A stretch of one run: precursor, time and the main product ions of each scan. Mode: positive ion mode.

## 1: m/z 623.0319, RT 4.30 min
<pre>
mass=269.923, height=5
mass=289.931, height=5
mass=290.916, height=4
mass=329.948, height=4
mass=331.944, height=10
mass=351.951, height=9
mass=353.946, height=5
mass=393.963, height=18
mass=413.968, height=13
mass=415.967, height=14
mass=455.983, height=16
mass=457.979, height=6
mass=475.989, height=19
mass=477.984, height=37
mass=540.005, height=88
mass=541.002, height=8
mass=558.016, height=30
mass=623.032, height=100
</pre>

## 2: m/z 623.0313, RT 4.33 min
<pre>
mass=289.931, height=6
mass=331.945, height=12
mass=351.951, height=7
mass=353.945, height=4
mass=393.962, height=21
mass=395.961, height=5
mass=413.970, height=13
mass=415.966, height=13
mass=455.982, height=17
mass=457.978, height=6
mass=475.991, height=19
mass=477.985, height=34
mass=478.986, height=4
mass=540.004, height=89
mass=541.007, height=11
mass=558.015, height=30
mass=559.017, height=4
mass=623.031, height=100
</pre>

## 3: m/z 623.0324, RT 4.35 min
<pre>
mass=274.920, height=4
mass=289.930, height=5
mass=331.945, height=9
mass=351.952, height=7
mass=353.946, height=4
mass=393.964, height=21
mass=395.959, height=4
mass=413.970, height=11
mass=415.965, height=13
mass=455.985, height=15
mass=457.980, height=4
mass=475.990, height=20
mass=477.986, height=31
mass=478.981, height=5
mass=540.004, height=89
mass=541.006, height=9
mass=558.014, height=27
mass=623.032, height=100
</pre>

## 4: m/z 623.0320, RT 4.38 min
<pre>
mass=289.930, height=5
mass=331.943, height=9
mass=351.952, height=6
mass=393.964, height=17
mass=413.971, height=12
mass=415.966, height=9
mass=455.984, height=15
mass=457.979, height=5
mass=475.988, height=16
mass=477.985, height=27
mass=540.004, height=83
mass=541.006, height=9
mass=558.015, height=28
mass=623.032, height=100
</pre>

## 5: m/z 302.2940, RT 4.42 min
<pre>
mass=70.032, height=5
mass=95.058, height=2
mass=102.063, height=3
mass=105.040, height=2
mass=106.059, height=7
mass=107.061, height=2
mass=119.062, height=2
mass=133.078, height=2
mass=157.078, height=3
mass=159.093, height=2
mass=171.094, height=3
mass=200.839, height=2
mass=236.910, height=2
mass=252.934, height=2
mass=258.265, height=3
mass=284.285, height=18
mass=285.286, height=3
mass=302.294, height=100
</pre>

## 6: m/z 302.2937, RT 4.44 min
<pre>
mass=102.063, height=9
mass=105.043, height=7
mass=106.058, height=9
mass=131.062, height=3
mass=135.057, height=4
mass=148.876, height=4
mass=155.065, height=4
mass=159.095, height=4
mass=254.930, height=4
mass=258.263, height=9
mass=265.181, height=4
mass=284.282, height=25
mass=285.283, height=4
mass=302.293, height=100
</pre>

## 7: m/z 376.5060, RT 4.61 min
<pre>
mass=98.945, height=10
mass=130.976, height=10
mass=136.037, height=100
mass=137.042, height=9
mass=148.990, height=11
mass=166.998, height=8
mass=224.924, height=10
mass=287.981, height=8
mass=307.145, height=7
mass=317.197, height=9
</pre>

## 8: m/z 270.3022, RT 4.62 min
<pre>
mass=84.931, height=1
mass=102.100, height=3
mass=132.903, height=1
mass=150.919, height=1
mass=156.872, height=1
mass=158.906, height=1
mass=160.900, height=1
mass=184.187, height=3
mass=186.202, height=33
mass=187.206, height=3
mass=188.204, height=1
mass=188.897, height=1
mass=210.907, height=1
mass=226.239, height=1
mass=270.301, height=100
</pre>

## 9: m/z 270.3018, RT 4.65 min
<pre>
mass=84.930, height=1
mass=85.070, height=1
mass=97.963, height=1
mass=102.100, height=2
mass=114.101, height=1
mass=160.903, height=1
mass=184.109, height=1
mass=184.188, height=4
mass=186.202, height=32
mass=187.206, height=4
mass=270.302, height=100
</pre>

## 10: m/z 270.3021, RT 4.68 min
<pre>
mass=100.085, height=1
mass=102.100, height=4
mass=114.102, height=1
mass=131.061, height=1
mass=132.905, height=1
mass=136.898, height=1
mass=168.819, height=1
mass=176.014, height=1
mass=178.913, height=1
mass=184.184, height=2
mass=185.192, height=1
mass=186.202, height=32
mass=187.205, height=5
mass=188.207, height=1
mass=189.974, height=1
mass=224.917, height=1
mass=226.235, height=1
mass=270.302, height=100
</pre>

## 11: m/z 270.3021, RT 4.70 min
<pre>
mass=85.071, height=2
mass=102.102, height=3
mass=158.906, height=1
mass=160.902, height=3
mass=176.916, height=1
mass=184.187, height=4
mass=186.203, height=25
mass=187.206, height=2
mass=206.911, height=1
mass=226.237, height=2
mass=270.303, height=100
</pre>

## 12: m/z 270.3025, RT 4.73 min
<pre>
mass=102.098, height=3
mass=117.972, height=2
mass=132.906, height=2
mass=136.901, height=2
mass=158.168, height=2
mass=160.906, height=2
mass=184.187, height=3
mass=186.202, height=33
mass=187.206, height=6
mass=188.901, height=3
mass=270.302, height=100
</pre>

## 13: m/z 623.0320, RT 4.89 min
<pre>
mass=269.923, height=4
mass=287.934, height=4
mass=289.933, height=6
mass=331.944, height=11
mass=351.951, height=8
mass=393.964, height=21
mass=413.971, height=13
mass=415.965, height=12
mass=455.982, height=16
mass=457.978, height=5
mass=475.990, height=19
mass=477.985, height=36
mass=478.985, height=5
mass=540.004, height=93
mass=541.007, height=10
mass=558.013, height=28
mass=559.015, height=5
mass=623.032, height=100
</pre>

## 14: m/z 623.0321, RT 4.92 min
<pre>
mass=269.922, height=4
mass=331.944, height=9
mass=351.950, height=6
mass=353.946, height=5
mass=393.963, height=17
mass=413.970, height=12
mass=415.967, height=12
mass=455.983, height=14
mass=457.977, height=4
mass=475.989, height=18
mass=477.985, height=31
mass=540.004, height=83
mass=541.007, height=9
mass=558.015, height=27
mass=623.032, height=100
</pre>

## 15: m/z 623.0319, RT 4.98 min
<pre>
mass=289.929, height=4
mass=331.942, height=10
mass=351.951, height=6
mass=353.947, height=4
mass=393.963, height=13
mass=413.969, height=12
mass=415.967, height=11
mass=455.982, height=17
mass=457.980, height=4
mass=475.990, height=17
mass=477.985, height=28
mass=478.983, height=4
mass=540.004, height=82
mass=541.007, height=11
mass=558.014, height=23
mass=623.032, height=100
</pre>

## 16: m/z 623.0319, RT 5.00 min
<pre>
mass=269.924, height=5
mass=289.931, height=6
mass=290.915, height=4
mass=331.944, height=9
mass=333.941, height=4
mass=351.950, height=7
mass=373.957, height=4
mass=393.963, height=18
mass=413.969, height=10
mass=415.965, height=10
mass=455.983, height=14
mass=475.989, height=19
mass=477.986, height=33
mass=540.004, height=83
mass=541.005, height=10
mass=558.016, height=27
mass=559.017, height=4
mass=623.031, height=100
</pre>

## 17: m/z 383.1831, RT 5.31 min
<pre>
mass=150.984, height=8
mass=187.128, height=5
mass=191.020, height=9
mass=205.027, height=5
mass=209.031, height=12
mass=211.081, height=5
mass=227.038, height=8
mass=273.064, height=12
mass=274.075, height=4
mass=275.081, height=8
mass=293.095, height=7
mass=295.091, height=6
mass=307.146, height=5
mass=331.112, height=5
mass=365.171, height=100
mass=366.175, height=15
mass=367.176, height=9
mass=383.179, height=33
</pre>

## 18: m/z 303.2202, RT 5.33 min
<pre>
mass=79.024, height=21
mass=81.040, height=23
mass=91.025, height=71
mass=93.041, height=31
mass=105.043, height=85
mass=117.044, height=56
mass=119.060, height=64
mass=129.045, height=25
mass=131.061, height=100
mass=133.077, height=46
mass=141.046, height=25
mass=145.078, height=78
mass=157.080, height=36
mass=159.096, height=36
mass=171.098, height=22
mass=173.112, height=25
mass=183.097, height=21
mass=303.222, height=24
</pre>

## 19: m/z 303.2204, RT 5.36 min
<pre>
mass=79.023, height=29
mass=81.039, height=31
mass=91.025, height=97
mass=93.041, height=38
mass=95.057, height=21
mass=105.043, height=83
mass=107.058, height=23
mass=117.044, height=73
mass=119.060, height=80
mass=129.044, height=32
mass=131.061, height=100
mass=133.076, height=28
mass=141.046, height=30
mass=145.078, height=84
mass=157.078, height=37
mass=159.094, height=34
mass=173.112, height=21
mass=303.219, height=35
</pre>

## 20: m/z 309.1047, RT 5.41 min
<pre>
mass=104.973, height=7
mass=122.988, height=6
mass=142.995, height=5
mass=151.021, height=5
mass=160.970, height=18
mass=178.983, height=19
mass=196.993, height=15
mass=199.026, height=5
mass=213.004, height=11
mass=215.005, height=6
mass=223.010, height=5
mass=237.079, height=7
mass=249.031, height=5
mass=255.090, height=16
mass=268.288, height=7
mass=271.088, height=6
mass=273.100, height=12
mass=309.105, height=100
</pre>

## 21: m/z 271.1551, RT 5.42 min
<pre>
mass=91.025, height=34
mass=105.042, height=19
mass=117.045, height=22
mass=128.037, height=25
mass=129.044, height=45
mass=131.061, height=28
mass=141.046, height=77
mass=143.062, height=31
mass=153.047, height=18
mass=154.055, height=33
mass=155.063, height=100
mass=156.067, height=20
mass=157.079, height=18
mass=167.065, height=25
mass=169.080, height=89
mass=170.085, height=18
mass=183.098, height=37
mass=211.130, height=45
</pre>

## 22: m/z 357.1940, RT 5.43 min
<pre>
mass=104.976, height=7
mass=105.044, height=4
mass=141.046, height=4
mass=160.970, height=5
mass=182.976, height=5
mass=185.112, height=5
mass=196.995, height=6
mass=213.006, height=7
mass=231.019, height=5
mass=237.078, height=5
mass=255.088, height=5
mass=273.099, height=6
mass=291.113, height=5
mass=309.106, height=100
mass=310.109, height=20
mass=327.119, height=51
mass=328.116, height=17
mass=357.192, height=12
</pre>

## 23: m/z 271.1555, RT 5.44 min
<pre>
mass=91.025, height=28
mass=105.042, height=15
mass=117.044, height=33
mass=128.037, height=25
mass=129.045, height=46
mass=131.062, height=31
mass=141.047, height=72
mass=142.052, height=18
mass=143.062, height=32
mass=153.048, height=18
mass=154.055, height=30
mass=155.063, height=100
mass=157.079, height=21
mass=167.064, height=21
mass=168.072, height=16
mass=169.080, height=73
mass=183.097, height=34
mass=211.131, height=39
</pre>

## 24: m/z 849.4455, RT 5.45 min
<pre>
mass=309.105, height=100
mass=310.109, height=20
mass=311.110, height=3
mass=313.098, height=1
mass=327.116, height=54
mass=328.119, height=11
mass=329.121, height=2
</pre>

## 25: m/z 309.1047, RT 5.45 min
<pre>
mass=104.974, height=14
mass=116.043, height=8
mass=122.986, height=9
mass=155.063, height=10
mass=160.968, height=28
mass=169.080, height=12
mass=178.982, height=27
mass=186.987, height=11
mass=196.993, height=14
mass=204.999, height=8
mass=213.004, height=15
mass=231.016, height=17
mass=237.080, height=9
mass=249.028, height=17
mass=255.091, height=14
mass=271.088, height=8
mass=273.105, height=17
mass=309.105, height=100
</pre>

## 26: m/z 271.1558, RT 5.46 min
<pre>
mass=91.025, height=38
mass=105.042, height=23
mass=117.044, height=39
mass=128.037, height=40
mass=129.044, height=47
mass=131.060, height=33
mass=141.046, height=89
mass=142.053, height=19
mass=143.063, height=31
mass=153.047, height=21
mass=154.056, height=45
mass=155.063, height=100
mass=157.080, height=22
mass=167.065, height=27
mass=168.071, height=20
mass=169.080, height=97
mass=183.097, height=32
mass=211.131, height=23
</pre>

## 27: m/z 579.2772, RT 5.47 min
<pre>
mass=160.975, height=1
mass=178.984, height=2
mass=273.105, height=2
mass=293.127, height=1
mass=309.105, height=100
mass=310.108, height=27
mass=311.120, height=18
mass=312.125, height=3
mass=313.098, height=1
mass=315.118, height=2
mass=327.117, height=58
mass=328.119, height=10
mass=329.132, height=5
mass=350.134, height=1
mass=445.090, height=1
</pre>

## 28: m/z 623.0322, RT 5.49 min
<pre>
mass=269.924, height=3
mass=289.932, height=5
mass=329.948, height=4
mass=331.945, height=9
mass=351.951, height=7
mass=353.945, height=4
mass=393.963, height=18
mass=395.960, height=3
mass=413.970, height=11
mass=415.967, height=10
mass=455.982, height=15
mass=457.979, height=4
mass=475.990, height=16
mass=477.986, height=31
mass=540.004, height=81
mass=541.006, height=9
mass=558.015, height=25
mass=623.032, height=100
</pre>

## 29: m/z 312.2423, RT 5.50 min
<pre>
mass=70.032, height=7
mass=71.052, height=10
mass=83.055, height=6
mass=104.973, height=8
mass=107.058, height=6
mass=116.045, height=100
mass=117.049, height=12
mass=122.987, height=7
mass=162.898, height=5
mass=162.986, height=6
mass=179.016, height=8
mass=181.000, height=10
mass=185.019, height=6
mass=195.050, height=10
mass=199.025, height=7
mass=259.045, height=6
mass=262.030, height=6
mass=310.297, height=10
</pre>

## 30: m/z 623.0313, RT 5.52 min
<pre>
mass=289.932, height=5
mass=290.917, height=4
mass=331.944, height=9
mass=351.950, height=7
mass=353.946, height=5
mass=393.963, height=16
mass=413.971, height=12
mass=415.966, height=11
mass=455.983, height=18
mass=457.978, height=5
mass=475.989, height=18
mass=477.986, height=34
mass=478.984, height=4
mass=540.004, height=83
mass=541.008, height=9
mass=558.016, height=27
mass=559.016, height=4
mass=623.032, height=100
</pre>

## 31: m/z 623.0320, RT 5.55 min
<pre>
mass=269.924, height=4
mass=289.933, height=5
mass=331.943, height=9
mass=351.951, height=7
mass=353.947, height=4
mass=393.964, height=17
mass=395.961, height=4
mass=413.969, height=11
mass=415.965, height=13
mass=455.983, height=14
mass=457.978, height=4
mass=475.990, height=18
mass=477.985, height=30
mass=540.005, height=79
mass=541.007, height=10
mass=558.016, height=29
mass=559.018, height=4
mass=623.032, height=100
</pre>

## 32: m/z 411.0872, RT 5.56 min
<pre>
mass=289.200, height=5
mass=318.232, height=5
mass=411.087, height=100
</pre>

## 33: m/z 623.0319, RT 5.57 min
<pre>
mass=287.938, height=4
mass=289.933, height=5
mass=329.947, height=4
mass=331.943, height=10
mass=333.940, height=4
mass=351.950, height=6
mass=353.947, height=5
mass=393.963, height=17
mass=413.970, height=14
mass=415.965, height=12
mass=455.982, height=18
mass=457.980, height=5
mass=475.989, height=20
mass=477.985, height=29
mass=540.004, height=91
mass=541.007, height=10
mass=558.016, height=29
mass=623.031, height=100
</pre>

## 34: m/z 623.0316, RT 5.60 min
<pre>
mass=289.932, height=4
mass=331.944, height=9
mass=351.951, height=6
mass=393.963, height=15
mass=413.970, height=11
mass=415.968, height=10
mass=455.984, height=14
mass=457.977, height=5
mass=475.991, height=18
mass=477.985, height=32
mass=540.004, height=80
mass=541.007, height=8
mass=558.016, height=27
mass=623.032, height=100
</pre>

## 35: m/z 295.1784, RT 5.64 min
<pre>
mass=79.021, height=4
mass=81.040, height=13
mass=83.055, height=5
mass=93.041, height=7
mass=95.057, height=23
mass=109.038, height=5
mass=109.074, height=11
mass=111.018, height=4
mass=113.033, height=5
mass=121.075, height=10
mass=137.036, height=54
mass=138.038, height=4
mass=141.105, height=6
mass=151.127, height=5
mass=169.138, height=19
mass=183.118, height=100
mass=203.163, height=4
mass=251.223, height=7
</pre>

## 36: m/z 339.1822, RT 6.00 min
<pre>
mass=217.054, height=4
mass=257.088, height=4
mass=289.132, height=5
mass=291.151, height=41
mass=309.162, height=100
mass=310.165, height=15
mass=311.164, height=4
mass=313.153, height=4
mass=327.174, height=20
</pre>

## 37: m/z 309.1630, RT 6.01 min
<pre>
mass=130.975, height=7
mass=140.964, height=7
mass=142.953, height=7
mass=146.969, height=7
mass=154.978, height=9
mass=170.973, height=12
mass=174.970, height=16
mass=176.973, height=7
mass=184.993, height=12
mass=188.986, height=16
mass=228.041, height=7
mass=255.068, height=9
mass=268.286, height=13
mass=291.151, height=36
mass=303.094, height=9
mass=305.105, height=8
mass=307.123, height=11
mass=309.163, height=100
</pre>

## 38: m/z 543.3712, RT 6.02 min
<pre>
mass=291.151, height=34
mass=292.154, height=6
mass=309.162, height=100
mass=310.166, height=19
mass=311.166, height=2
mass=327.174, height=17
mass=328.177, height=4
</pre>

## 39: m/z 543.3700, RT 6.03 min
<pre>
mass=291.151, height=35
mass=292.154, height=6
mass=309.163, height=100
mass=310.166, height=19
mass=311.169, height=3
mass=327.174, height=18
mass=328.177, height=3
</pre>

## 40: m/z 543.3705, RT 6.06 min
<pre>
mass=291.150, height=35
mass=292.154, height=10
mass=307.148, height=1
mass=309.162, height=100
mass=310.167, height=18
mass=311.167, height=2
mass=327.174, height=17
mass=328.177, height=3
</pre>

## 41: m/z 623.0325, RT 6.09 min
<pre>
mass=287.935, height=4
mass=289.931, height=4
mass=291.926, height=4
mass=331.944, height=8
mass=351.951, height=6
mass=353.946, height=4
mass=373.957, height=4
mass=393.962, height=17
mass=413.971, height=9
mass=415.966, height=11
mass=455.982, height=14
mass=457.980, height=5
mass=475.989, height=20
mass=477.987, height=31
mass=540.004, height=73
mass=541.007, height=9
mass=558.017, height=27
mass=623.032, height=100
</pre>

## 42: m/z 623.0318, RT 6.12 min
<pre>
mass=289.931, height=5
mass=331.944, height=10
mass=333.941, height=5
mass=351.951, height=6
mass=353.945, height=5
mass=393.963, height=17
mass=395.959, height=4
mass=413.971, height=11
mass=415.966, height=11
mass=455.983, height=16
mass=457.977, height=6
mass=475.989, height=19
mass=477.984, height=32
mass=478.988, height=4
mass=540.004, height=82
mass=541.006, height=10
mass=558.015, height=28
mass=623.031, height=100
</pre>

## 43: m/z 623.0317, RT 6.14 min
<pre>
mass=289.932, height=5
mass=329.949, height=5
mass=331.942, height=11
mass=351.951, height=9
mass=353.947, height=6
mass=393.964, height=20
mass=413.970, height=12
mass=415.967, height=13
mass=455.983, height=17
mass=457.979, height=6
mass=475.991, height=19
mass=477.985, height=36
mass=478.980, height=5
mass=540.004, height=92
mass=541.005, height=9
mass=558.016, height=28
mass=559.018, height=4
mass=623.032, height=100
</pre>

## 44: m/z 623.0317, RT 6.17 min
<pre>
mass=269.924, height=4
mass=287.937, height=4
mass=289.931, height=5
mass=331.943, height=9
mass=351.951, height=7
mass=373.956, height=4
mass=393.963, height=17
mass=413.973, height=10
mass=415.966, height=11
mass=455.982, height=17
mass=457.979, height=6
mass=475.990, height=15
mass=477.986, height=32
mass=540.004, height=84
mass=541.008, height=11
mass=558.015, height=29
mass=623.032, height=100
</pre>

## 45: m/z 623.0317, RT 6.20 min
<pre>
mass=289.930, height=6
mass=290.914, height=4
mass=331.943, height=10
mass=351.951, height=9
mass=393.964, height=18
mass=413.971, height=11
mass=415.966, height=10
mass=455.983, height=14
mass=457.978, height=5
mass=475.990, height=18
mass=477.985, height=36
mass=478.984, height=4
mass=540.004, height=81
mass=541.007, height=8
mass=558.014, height=28
mass=559.016, height=4
mass=623.032, height=100
</pre>

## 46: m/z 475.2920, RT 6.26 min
<pre>
mass=200.933, height=6
mass=251.032, height=73
mass=252.039, height=6
mass=269.046, height=9
mass=307.063, height=5
mass=307.100, height=100
mass=308.104, height=15
mass=363.162, height=34
mass=364.160, height=15
mass=381.172, height=6
mass=409.012, height=6
mass=419.244, height=5
</pre>

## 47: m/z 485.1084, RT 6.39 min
<pre>
mass=158.950, height=4
mass=230.889, height=4
mass=282.866, height=4
mass=308.845, height=5
mass=485.110, height=100
</pre>

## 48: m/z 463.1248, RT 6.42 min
<pre>
mass=149.022, height=11
mass=167.033, height=13
mass=207.014, height=18
mass=223.047, height=73
mass=224.048, height=16
mass=225.027, height=93
mass=226.027, height=17
mass=227.026, height=7
mass=266.983, height=8
mass=281.039, height=43
mass=282.039, height=10
mass=283.019, height=10
mass=284.999, height=19
mass=297.071, height=8
mass=299.050, height=100
mass=300.052, height=33
mass=301.046, height=19
mass=355.063, height=11
</pre>

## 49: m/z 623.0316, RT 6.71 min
<pre>
mass=289.932, height=7
mass=290.916, height=4
mass=331.943, height=9
mass=351.950, height=5
mass=353.945, height=4
mass=393.963, height=17
mass=413.971, height=13
mass=415.966, height=10
mass=455.984, height=18
mass=457.978, height=5
mass=475.989, height=18
mass=477.985, height=33
mass=540.003, height=82
mass=541.004, height=10
mass=558.015, height=30
mass=623.032, height=100
</pre>

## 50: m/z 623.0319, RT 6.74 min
<pre>
mass=269.923, height=4
mass=289.930, height=5
mass=291.927, height=4
mass=331.945, height=9
mass=351.954, height=7
mass=393.962, height=17
mass=413.971, height=12
mass=415.966, height=10
mass=455.983, height=15
mass=457.976, height=5
mass=475.990, height=18
mass=477.986, height=29
mass=478.983, height=4
mass=540.004, height=87
mass=541.006, height=10
mass=558.013, height=24
mass=623.031, height=100
</pre>

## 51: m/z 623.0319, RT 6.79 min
<pre>
mass=289.931, height=7
mass=290.916, height=4
mass=331.944, height=9
mass=333.939, height=5
mass=351.951, height=6
mass=373.957, height=5
mass=393.963, height=18
mass=413.972, height=12
mass=415.966, height=11
mass=455.983, height=17
mass=457.981, height=5
mass=475.990, height=19
mass=477.986, height=34
mass=478.980, height=4
mass=540.004, height=85
mass=541.006, height=10
mass=558.015, height=28
mass=623.032, height=100
</pre>

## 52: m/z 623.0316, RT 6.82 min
<pre>
mass=125.966, height=4
mass=289.932, height=7
mass=290.916, height=4
mass=331.944, height=11
mass=333.939, height=4
mass=351.950, height=7
mass=353.948, height=5
mass=393.962, height=22
mass=413.971, height=10
mass=415.966, height=10
mass=455.982, height=17
mass=457.977, height=6
mass=475.990, height=18
mass=477.986, height=34
mass=540.004, height=85
mass=541.008, height=11
mass=558.015, height=27
mass=623.032, height=100
</pre>

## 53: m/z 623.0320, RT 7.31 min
<pre>
mass=269.924, height=5
mass=289.931, height=8
mass=290.915, height=4
mass=291.925, height=4
mass=331.943, height=14
mass=351.951, height=7
mass=353.948, height=4
mass=393.964, height=21
mass=413.970, height=15
mass=415.966, height=14
mass=455.983, height=21
mass=457.978, height=9
mass=475.989, height=22
mass=477.986, height=34
mass=540.003, height=88
mass=541.009, height=11
mass=558.017, height=25
mass=623.032, height=100
</pre>

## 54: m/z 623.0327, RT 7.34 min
<pre>
mass=269.923, height=5
mass=289.931, height=5
mass=331.945, height=9
mass=351.950, height=6
mass=353.946, height=4
mass=393.962, height=20
mass=413.972, height=11
mass=415.968, height=10
mass=455.981, height=18
mass=457.979, height=5
mass=475.989, height=20
mass=477.986, height=36
mass=478.987, height=4
mass=540.004, height=89
mass=541.007, height=10
mass=558.016, height=30
mass=559.016, height=4
mass=623.033, height=100
</pre>

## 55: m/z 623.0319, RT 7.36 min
<pre>
mass=269.923, height=4
mass=289.930, height=6
mass=290.915, height=5
mass=329.948, height=4
mass=331.944, height=11
mass=351.951, height=8
mass=393.963, height=19
mass=395.959, height=4
mass=413.970, height=12
mass=415.966, height=14
mass=455.983, height=19
mass=457.980, height=5
mass=475.990, height=17
mass=477.985, height=33
mass=540.003, height=88
mass=541.004, height=10
mass=558.016, height=29
mass=623.031, height=100
</pre>

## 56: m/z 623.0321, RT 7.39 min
<pre>
mass=289.931, height=5
mass=291.929, height=4
mass=331.942, height=9
mass=351.953, height=7
mass=393.964, height=22
mass=413.970, height=10
mass=415.966, height=10
mass=455.982, height=16
mass=457.979, height=5
mass=475.990, height=18
mass=477.987, height=32
mass=540.004, height=82
mass=541.007, height=10
mass=558.016, height=26
mass=623.032, height=100
</pre>

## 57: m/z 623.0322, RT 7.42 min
<pre>
mass=290.915, height=4
mass=331.945, height=11
mass=351.951, height=6
mass=353.946, height=5
mass=393.962, height=20
mass=413.970, height=12
mass=415.964, height=13
mass=455.982, height=19
mass=457.978, height=5
mass=475.990, height=18
mass=477.985, height=31
mass=540.004, height=80
mass=541.006, height=7
mass=558.016, height=27
mass=559.019, height=4
mass=623.031, height=100
</pre>

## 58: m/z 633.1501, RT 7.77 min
<pre>
mass=90.947, height=3
mass=184.868, height=5
mass=223.047, height=2
mass=226.028, height=1
mass=294.855, height=2
mass=329.237, height=2
mass=344.780, height=2
mass=357.065, height=3
mass=362.840, height=2
mass=633.151, height=100
</pre>

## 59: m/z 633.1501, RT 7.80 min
<pre>
mass=184.868, height=1
mass=223.047, height=1
mass=284.802, height=1
mass=284.996, height=1
mass=294.852, height=1
mass=300.049, height=1
mass=355.062, height=1
mass=357.061, height=1
mass=358.056, height=1
mass=633.150, height=100
</pre>

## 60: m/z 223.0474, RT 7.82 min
<pre>
mass=73.016, height=10
mass=114.929, height=13
mass=137.939, height=11
mass=149.032, height=7
mass=164.966, height=7
mass=165.026, height=9
mass=169.016, height=19
mass=190.982, height=63
mass=191.982, height=14
mass=196.955, height=8
mass=207.014, height=94
mass=208.016, height=22
mass=208.994, height=100
mass=209.993, height=17
mass=210.996, height=8
mass=214.973, height=10
</pre>

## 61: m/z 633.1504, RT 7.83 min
<pre>
mass=184.869, height=1
mass=223.049, height=1
mass=225.042, height=1
mass=226.861, height=1
mass=227.023, height=1
mass=242.838, height=1
mass=281.035, height=1
mass=286.992, height=1
mass=294.865, height=1
mass=301.047, height=1
mass=346.778, height=1
mass=357.061, height=2
mass=633.150, height=100
</pre>

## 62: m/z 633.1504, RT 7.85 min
<pre>
mass=158.942, height=3
mass=184.870, height=8
mass=226.861, height=3
mass=226.935, height=5
mass=294.850, height=3
mass=296.894, height=2
mass=346.776, height=3
mass=362.835, height=2
mass=385.186, height=2
mass=633.149, height=100
</pre>

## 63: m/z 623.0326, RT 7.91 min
<pre>
mass=269.922, height=5
mass=287.934, height=4
mass=289.931, height=6
mass=331.943, height=12
mass=351.950, height=7
mass=353.947, height=4
mass=393.965, height=19
mass=395.959, height=4
mass=413.970, height=11
mass=415.964, height=11
mass=455.981, height=16
mass=457.981, height=5
mass=475.988, height=17
mass=477.986, height=32
mass=540.004, height=85
mass=541.006, height=10
mass=558.015, height=27
mass=623.032, height=100
</pre>

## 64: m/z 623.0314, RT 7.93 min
<pre>
mass=289.930, height=5
mass=290.914, height=5
mass=331.943, height=9
mass=333.940, height=4
mass=351.951, height=6
mass=353.947, height=4
mass=373.953, height=4
mass=393.965, height=20
mass=413.969, height=12
mass=415.968, height=12
mass=455.981, height=13
mass=457.978, height=5
mass=475.990, height=18
mass=477.985, height=32
mass=540.003, height=84
mass=541.006, height=12
mass=558.014, height=27
mass=623.031, height=100
</pre>

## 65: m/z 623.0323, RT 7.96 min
<pre>
mass=289.931, height=7
mass=291.926, height=4
mass=329.947, height=4
mass=331.944, height=12
mass=333.941, height=4
mass=351.952, height=7
mass=353.944, height=5
mass=393.962, height=25
mass=413.970, height=14
mass=415.965, height=15
mass=455.982, height=18
mass=457.978, height=8
mass=475.989, height=22
mass=477.986, height=36
mass=540.003, height=93
mass=541.007, height=9
mass=558.015, height=30
mass=623.033, height=100
</pre>

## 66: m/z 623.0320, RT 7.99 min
<pre>
mass=269.923, height=4
mass=289.930, height=5
mass=290.915, height=4
mass=331.944, height=9
mass=351.951, height=9
mass=393.964, height=18
mass=413.970, height=10
mass=415.967, height=11
mass=455.982, height=15
mass=457.979, height=5
mass=475.990, height=20
mass=477.985, height=35
mass=540.004, height=89
mass=541.005, height=9
mass=558.017, height=27
mass=623.032, height=100
</pre>

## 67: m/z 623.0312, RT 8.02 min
<pre>
mass=289.932, height=5
mass=331.944, height=10
mass=351.949, height=7
mass=393.963, height=16
mass=413.970, height=9
mass=415.966, height=10
mass=455.982, height=15
mass=457.975, height=4
mass=475.990, height=17
mass=477.984, height=29
mass=540.004, height=76
mass=541.009, height=10
mass=558.015, height=26
mass=623.032, height=100
</pre>

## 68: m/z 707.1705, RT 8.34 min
<pre>
mass=167.040, height=1
mass=184.870, height=2
mass=200.932, height=1
mass=223.048, height=1
mass=284.797, height=1
mass=284.995, height=1
mass=286.996, height=1
mass=300.049, height=1
mass=301.048, height=1
mass=341.013, height=1
mass=346.776, height=1
mass=355.064, height=1
mass=356.059, height=2
mass=357.057, height=3
mass=372.093, height=1
mass=373.090, height=1
mass=446.710, height=1
mass=707.171, height=100
</pre>

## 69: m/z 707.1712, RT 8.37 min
<pre>
mass=184.870, height=1
mass=200.934, height=1
mass=223.048, height=1
mass=224.047, height=1
mass=268.982, height=1
mass=284.802, height=1
mass=299.054, height=1
mass=301.048, height=1
mass=343.007, height=1
mass=355.060, height=1
mass=356.060, height=1
mass=357.060, height=2
mass=359.020, height=1
mass=361.016, height=1
mass=373.088, height=1
mass=431.082, height=1
mass=446.713, height=1
mass=707.171, height=100
</pre>

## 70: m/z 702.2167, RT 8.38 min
<pre>
mass=223.045, height=58
mass=224.047, height=20
mass=225.036, height=25
mass=281.037, height=26
mass=284.995, height=54
mass=299.049, height=90
mass=339.186, height=21
mass=341.007, height=24
mass=346.779, height=34
mass=355.063, height=100
mass=356.059, height=52
mass=357.063, height=37
mass=359.024, height=69
mass=360.021, height=30
mass=371.090, height=28
mass=429.083, height=46
mass=431.077, height=21
mass=446.714, height=22
</pre>

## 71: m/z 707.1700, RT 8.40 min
<pre>
mass=82.917, height=3
mass=184.869, height=11
mass=185.868, height=4
mass=200.934, height=9
mass=226.935, height=5
mass=252.861, height=3
mass=284.798, height=13
mass=285.804, height=5
mass=339.248, height=3
mass=346.781, height=5
mass=386.763, height=3
mass=447.714, height=6
mass=707.172, height=100
</pre>

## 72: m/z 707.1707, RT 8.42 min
<pre>
mass=184.869, height=21
mass=200.934, height=12
mass=205.030, height=5
mass=216.907, height=6
mass=226.036, height=4
mass=284.801, height=21
mass=285.801, height=6
mass=299.050, height=4
mass=336.912, height=5
mass=342.755, height=5
mass=343.760, height=5
mass=344.755, height=4
mass=346.779, height=7
mass=369.780, height=5
mass=446.714, height=7
mass=707.172, height=100
</pre>

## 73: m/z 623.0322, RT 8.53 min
<pre>
mass=269.925, height=4
mass=289.931, height=6
mass=291.927, height=4
mass=331.944, height=8
mass=351.952, height=8
mass=353.946, height=4
mass=393.963, height=21
mass=413.970, height=12
mass=415.967, height=10
mass=455.982, height=18
mass=457.979, height=5
mass=475.989, height=17
mass=477.985, height=36
mass=540.004, height=84
mass=541.006, height=10
mass=558.015, height=27
mass=623.032, height=100
</pre>

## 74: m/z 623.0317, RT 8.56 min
<pre>
mass=289.930, height=4
mass=290.913, height=4
mass=331.945, height=9
mass=351.952, height=7
mass=353.947, height=5
mass=373.956, height=4
mass=393.963, height=20
mass=413.970, height=10
mass=415.967, height=12
mass=455.981, height=17
mass=457.975, height=5
mass=475.988, height=19
mass=477.984, height=34
mass=540.004, height=83
mass=541.008, height=11
mass=558.014, height=25
mass=623.031, height=100
</pre>

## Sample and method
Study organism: Rivulariaceae
Acquired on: maXis
Method: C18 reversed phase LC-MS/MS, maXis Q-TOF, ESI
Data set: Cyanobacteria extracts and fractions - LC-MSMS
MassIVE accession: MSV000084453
